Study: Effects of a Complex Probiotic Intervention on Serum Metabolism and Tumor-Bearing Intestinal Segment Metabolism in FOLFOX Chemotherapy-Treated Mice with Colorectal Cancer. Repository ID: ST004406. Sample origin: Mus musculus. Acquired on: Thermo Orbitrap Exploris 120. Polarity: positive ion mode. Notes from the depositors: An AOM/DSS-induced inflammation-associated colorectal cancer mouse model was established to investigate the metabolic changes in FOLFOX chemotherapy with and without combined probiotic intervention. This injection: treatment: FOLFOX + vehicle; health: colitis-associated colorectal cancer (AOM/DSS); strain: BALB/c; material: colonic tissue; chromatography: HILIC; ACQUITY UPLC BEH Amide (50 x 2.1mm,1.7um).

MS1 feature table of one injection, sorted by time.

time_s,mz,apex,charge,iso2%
32,182.117,1.8e5,-,-
32,229.154,1.6e5,-,-
32,164.107,1.6e5,-,-
32,337.237,1.2e5,-,-
32,124.087,7.9e4,-,-
32,234.982,1.2e6,1,-
32,462.950,1.1e6,1,-
32,178.972,7.8e5,-,-
32,478.924,7.7e5,-,-
32,446.976,5.9e5,-,-
32,162.998,5.7e5,-,-
32,337.085,4.9e5,1,-
32,266.930,4.2e5,-,-
32,425.119,3.6e5,-,-
32,194.945,3.3e5,-,-
32,514.385,3.0e5,-,-
32,718.580,2.7e5,-,-
32,223.056,2.3e5,-,-
32,494.898,1.8e5,-,-
32,690.917,1.8e5,-,-
32,674.943,1.7e5,-,-
32,296.099,1.5e5,-,-
32,163.050,1.4e5,-,-
32,393.922,1.4e5,-,-
32,198.007,1.4e5,-,-
32,144.982,1.3e5,-,-
32,396.921,1.2e5,-,-
32,301.216,1.2e5,-,-
32,409.896,1.1e5,-,-
32,440.958,9.9e4,-,-
33,716.567,1.2e6,-,-
33,88.076,1.0e6,-,-
33,201.123,4.9e5,-,-
33,350.087,3.7e5,-,-
33,388.043,3.5e5,-,-
33,296.135,3.0e5,-,-
33,231.134,2.2e5,-,-
33,186.066,2.2e5,-,-
33,232.136,1.9e5,-,-
33,115.050,1.6e5,-,-
33,239.034,1.6e5,-,-
33,184.928,1.2e5,-,-
33,168.954,1.1e5,-,-
33,176.082,1.1e5,-,-
33,252.954,1.0e5,-,-
33,165.066,9.9e4,-,-
33,311.089,8.6e4,-,-
34,116.070,1.1e6,-,-
34,86.060,7.6e5,-,-
34,117.102,7.3e5,-,-
34,125.071,5.1e5,-,-
34,330.202,4.0e5,-,-
34,124.024,3.1e5,-,-
34,335.934,2.4e5,-,-
34,190.061,2.0e5,-,-
34,152.070,1.8e5,-,-
34,302.088,1.4e5,-,-
34,360.257,1.4e5,-,-
34,84.044,1.0e5,-,-
34,162.066,9.6e4,-,-
34,175.050,1.1e6,-,-
34,174.066,8.5e5,-,-
34,246.144,3.6e5,-,-
34,85.076,3.3e5,-,-
34,396.274,2.7e5,-,-
34,135.044,2.3e5,-,-
34,284.078,2.2e5,-,-
34,127.086,2.1e5,-,-
34,87.055,1.8e5,-,-
34,166.051,1.6e5,-,-
34,110.071,1.4e5,-,-
34,175.118,1.4e5,-,-
34,158.012,1.4e5,-,-
34,170.129,9.9e4,-,-
35,153.066,1.2e6,-,-
35,804.589,1.2e6,-,-
35,260.160,4.5e5,-,-
36,92.621,1.2e6,-,-
36,88.066,1.2e6,-,-
36,866.660,7.8e5,-,-
36,88.177,5.7e5,-,-
36,93.182,4.3e5,-,-
36,83.170,1.2e6,-,-
36,823.598,8.7e5,-,-
36,520.332,8.0e5,-,-
36,90.065,7.5e5,-,-
36,83.394,7.0e5,-,-
36,221.113,5.5e5,-,-
36,88.510,3.9e5,-,-
37,738.541,1.1e6,1,-
37,740.557,1.0e6,1,-
37,85.399,8.4e5,-,-
37,722.511,7.7e5,1,-
37,80.615,5.5e5,-,-
37,83.282,5.3e5,-,-
37,86.729,5.0e5,-,-
37,82.509,3.5e5,-,-
38,795.568,1.0e6,-,-
38,87.624,8.4e5,-,-
38,788.520,6.7e5,-,-
38,797.081,4.9e5,-,-
38,796.076,4.6e5,-,-
38,87.736,4.2e5,-,-
38,87.623,3.5e5,-,-
38,710.511,2.7e5,-,-
38,85.507,2.2e5,-,-
38,778.534,1.2e6,1,-
38,84.733,1.2e6,-,-
38,730.572,9.3e5,1,-
38,370.258,8.9e5,1,-
38,184.073,8.8e5,-,-
38,84.284,8.3e5,-,-
38,82.957,8.1e5,-,-
38,784.076,7.2e5,-,-
38,82.733,6.2e5,-,-
38,85.395,4.8e5,-,-
38,83.068,3.6e5,-,-
38,85.843,2.6e5,-,-
38,84.947,2.6e5,-,-
38,574.313,2.0e5,-,-
38,84.844,1.7e5,-,-
39,716.557,1.2e6,1,-
39,84.062,9.6e5,-,-
39,728.520,7.3e5,-,-
39,84.173,5.1e5,-,-
39,770.060,4.4e5,-,-
39,608.383,4.0e5,-,-
39,772.071,3.8e5,-,-
39,762.502,3.0e5,-,-
39,82.953,2.6e5,-,-
39,79.842,2.3e5,-,-
39,190.148,2.0e5,-,-
40,81.507,9.7e5,-,-
40,390.336,3.0e5,-,-
40,100.076,2.2e5,-,-
40,168.065,1.2e6,1,-
40,81.731,1.1e6,-,-
40,81.171,4.4e5,-,-
40,256.299,3.5e5,-,-
40,82.729,3.4e5,-,-
40,148.060,3.0e5,-,-
40,81.842,2.4e5,-,-
40,794.510,1.8e5,-,-
40,82.840,1.4e5,-,-
41,340.320,1.2e6,-,-
41,150.055,7.5e5,-,-
41,704.556,6.3e5,-,-
41,652.412,4.5e5,-,-
41,826.597,3.7e5,1,-
41,285.290,2.7e5,-,-
41,690.542,2.4e5,-,-
41,314.341,2.4e5,-,-
41,82.505,1.6e5,-,-
41,80.062,1.6e5,-,-
41,759.068,1.5e5,-,-
42,150.058,5.8e5,-,-
42,692.557,5.7e5,1,-
42,300.191,5.5e5,-,-
42,184.056,4.8e5,-,-
42,702.506,4.4e5,1,-
42,738.505,3.0e5,1,-
42,800.582,2.2e5,-,-
42,78.616,2.2e5,-,-
42,540.446,2.1e5,-,-
42,339.289,2.0e5,-,-
42,423.214,1.8e5,-,-
42,374.237,1.5e5,-,-
42,79.838,1.5e5,-,-
42,199.180,1.3e5,-,-
42,309.109,1.3e5,-,-
42,326.232,9.5e5,1,-
42,371.290,8.2e5,1,-
42,314.305,7.2e5,-,-
42,228.268,5.6e5,-,-
42,78.505,5.5e5,-,-
42,714.506,3.6e5,1,-
42,337.273,2.3e5,-,-
42,744.494,2.1e5,-,-
42,114.091,1.9e5,-,-
42,407.240,1.8e5,-,-
42,79.614,1.7e5,-,-
42,302.171,1.5e5,-,-
42,856.578,8.9e4,-,-
43,692.521,3.4e5,1,-
43,696.438,3.3e5,-,-
43,800.538,2.4e5,-,-
43,418.264,1.5e5,-,-
43,224.113,1.4e5,-,-
43,846.543,1.2e5,-,-
43,676.491,1.1e5,-,-
43,526.314,9.4e4,-,-
43,512.414,8.2e4,-,-
44,146.060,8.8e5,-,-
44,286.310,4.7e5,-,-
44,381.263,3.4e5,-,-
44,690.506,3.4e5,1,-
44,113.071,3.0e5,-,-
44,81.045,2.3e5,-,-
44,788.537,2.1e5,1,-
44,430.316,2.0e5,-,-
44,100.112,1.8e5,-,-
44,319.226,1.7e5,-,-
44,162.076,1.7e5,-,-
44,754.475,1.6e5,-,-
44,205.061,1.4e5,-,-
44,155.118,1.0e5,-,-
44,881.501,9.3e4,-,-
44,143.081,9.0e4,-,-
44,99.055,1.3e6,-,-
44,174.066,9.6e5,1,-
44,189.066,8.9e5,-,-
44,175.050,8.8e5,1,-
44,191.081,8.7e5,-,-
44,108.055,6.1e5,-,-
44,398.290,5.7e5,1,-
44,678.506,5.3e5,1,-
44,162.055,5.1e5,-,-
44,217.118,3.5e5,-,-
44,774.532,3.2e5,-,-
44,219.076,3.0e5,-,-
44,167.081,2.6e5,-,-
44,187.107,2.5e5,-,-
44,147.055,2.5e5,-,-
44,311.088,2.3e5,-,-
44,531.309,2.2e5,-,-
44,482.405,2.1e5,-,-
44,120.065,1.7e5,-,-
44,145.097,1.5e5,-,-
44,206.066,1.5e5,-,-
44,614.483,1.5e5,-,-
44,135.044,1.4e5,-,-
44,557.286,1.3e5,-,-
44,218.092,1.2e5,-,-
44,883.516,1.1e5,-,-
44,826.556,1.1e5,-,-
44,538.519,1.1e5,-,-
44,428.337,1.0e5,-,-
44,163.086,9.6e4,-,-
44,112.087,8.9e4,-,-
45,207.097,8.3e5,-,-
45,299.080,7.9e5,-,-
45,163.042,6.7e5,-,-
45,270.315,3.9e5,-,-
45,177.087,3.8e5,-,-
45,363.082,3.7e5,-,-
45,337.036,3.2e5,-,-
45,176.082,3.2e5,-,-
45,159.055,2.6e5,-,-
45,379.248,1.9e5,-,-
45,321.062,1.8e5,-,-
45,365.203,1.7e5,-,-
45,320.145,1.6e5,-,-
45,186.066,1.4e5,-,-
45,363.253,1.3e5,-,-
45,75.055,1.2e5,-,-
45,628.195,1.2e5,-,-
45,279.097,1.2e5,-,-
45,842.588,1.1e5,-,-
45,546.356,1.1e5,-,-
45,548.334,1.1e5,-,-
45,554.175,1.0e5,-,-
45,128.070,8.7e4,-,-
45,865.527,8.3e4,-,-
46,175.086,2.4e5,-,-
46,212.118,2.3e5,-,-
46,158.012,1.7e5,-,-
46,517.330,1.3e5,-,-
46,202.056,1.2e5,-,-
46,421.257,1.2e5,-,-
46,159.076,1.1e5,-,-
46,140.082,1.1e5,-,-
46,188.082,8.2e4,-,-
46,113.107,7.9e4,-,-
46,244.190,8.6e5,-,-
46,233.092,4.8e5,-,-
46,99.092,4.1e5,-,-
46,372.274,3.2e5,-,-
46,287.077,2.4e5,-,-
46,266.173,1.8e5,-,-
46,802.594,1.7e5,1,-
46,152.070,1.5e5,-,-
46,198.185,1.5e5,-,-
46,849.559,1.3e5,-,-
46,702.214,1.1e5,-,-
46,518.323,1.0e5,-,-
46,867.545,9.3e4,-,-
46,806.511,8.7e4,-,-
47,337.237,1.1e6,1,-
47,251.077,1.1e6,-,-
47,274.274,7.5e5,-,-
47,513.319,7.0e5,1,-
47,377.230,3.5e5,1,-
47,393.204,3.0e5,-,-
47,495.306,2.8e5,1,-
47,289.033,2.7e5,-,-
47,325.104,2.5e5,-,-
47,149.071,2.5e5,-,-
47,535.301,2.2e5,-,-
47,273.059,1.8e5,-,-
47,296.135,1.7e5,-,-
47,551.275,1.7e5,-,-
47,207.076,1.4e5,-,-
47,314.232,1.3e5,-,-
47,359.290,1.2e5,-,-
47,281.095,8.8e5,1,-
47,511.303,6.8e5,1,-
47,242.284,5.6e5,-,-
47,232.129,3.2e5,-,-
47,493.292,3.1e5,1,-
47,533.285,2.7e5,-,-
47,166.050,2.7e5,-,-
47,190.061,2.3e5,-,-
47,214.118,2.1e5,-,-
47,215.102,1.3e5,-,-
47,112.058,1.1e5,-,-
47,174.079,1.1e5,-,-
47,341.305,1.1e5,-,-
47,558.377,9.1e4,-,-
47,126.055,8.8e4,-,-
47,147.063,8.7e4,-,-
47,101.071,8.2e4,-,-
47,190.069,7.9e4,-,-
48,348.217,3.5e5,-,-
48,274.093,2.8e5,-,-
48,549.259,1.8e5,-,-
49,291.080,9.0e5,1,-
49,426.148,5.5e5,1,-
49,357.275,3.6e5,1,-
49,312.217,3.1e5,-,-
49,211.119,1.5e5,-,-
49,660.512,1.2e5,-,-
49,401.262,1.1e5,-,-
49,174.123,1.0e5,-,-
49,868.644,8.0e4,-,-
49,70.029,5.3e5,-,-
49,200.237,3.4e5,-,-
49,87.055,2.9e5,-,-
49,282.119,2.0e5,-,-
49,267.108,1.5e5,-,-
49,253.093,1.2e5,-,-
49,248.124,1.1e5,-,-
49,526.314,8.3e4,-,-
50,313.154,4.2e5,1,-
50,509.288,3.0e5,1,-
50,444.332,2.0e5,-,-
50,491.276,1.9e5,-,-
50,531.270,1.8e5,-,-
50,275.277,1.3e5,-,-
50,547.244,1.1e5,-,-
50,442.317,8.0e4,-,-
51,299.089,6.9e5,-,-
51,440.301,1.6e5,-,-
51,257.067,1.5e5,-,-
51,300.290,1.2e5,-,-
51,774.562,1.1e5,-,-
51,126.022,1.1e5,-,-
51,417.225,1.1e5,-,-
51,319.152,1.0e5,-,-
51,437.230,1.0e5,-,-
51,317.182,9.1e4,-,-
51,367.173,8.1e4,-,-
51,282.279,7.9e4,-,-
52,523.243,1.1e6,1,9
52,449.266,5.3e5,1,-
52,530.345,4.9e5,1,-
52,313.274,4.8e5,1,-
52,545.225,2.7e5,1,-
52,529.251,1.8e5,-,-
52,260.160,1.8e5,-,-
52,502.314,1.4e5,-,-
52,371.229,1.2e5,-,-
52,340.130,1.2e5,-,-
52,433.199,9.8e4,-,-
52,235.119,3.7e5,-,-
52,242.077,2.2e5,-,-
52,334.237,1.2e5,-,-
52,561.199,1.2e5,-,-
52,214.253,1.0e5,-,-
52,423.275,8.7e4,-,-
52,630.200,8.4e4,-,-
53,318.148,6.2e5,-,-
53,356.104,2.3e5,-,-
53,273.090,1.5e5,-,-
53,104.070,1.2e5,-,-
53,483.272,9.3e4,-,-
54,385.270,1.1e5,-,-
54,562.350,9.6e4,-,-
54,200.103,9.6e5,-,-
54,201.087,6.3e5,-,-
54,240.095,5.4e5,-,-
54,256.069,4.7e5,-,-
54,325.103,2.3e5,-,-
54,262.140,1.9e5,-,-
54,200.902,8.5e4,-,-
54,95.060,7.8e4,-,-
55,285.073,3.9e5,-,-
55,288.155,3.6e5,-,-
55,339.137,1.4e5,-,-
55,250.956,1.3e5,-,-
55,310.137,1.1e5,-,-
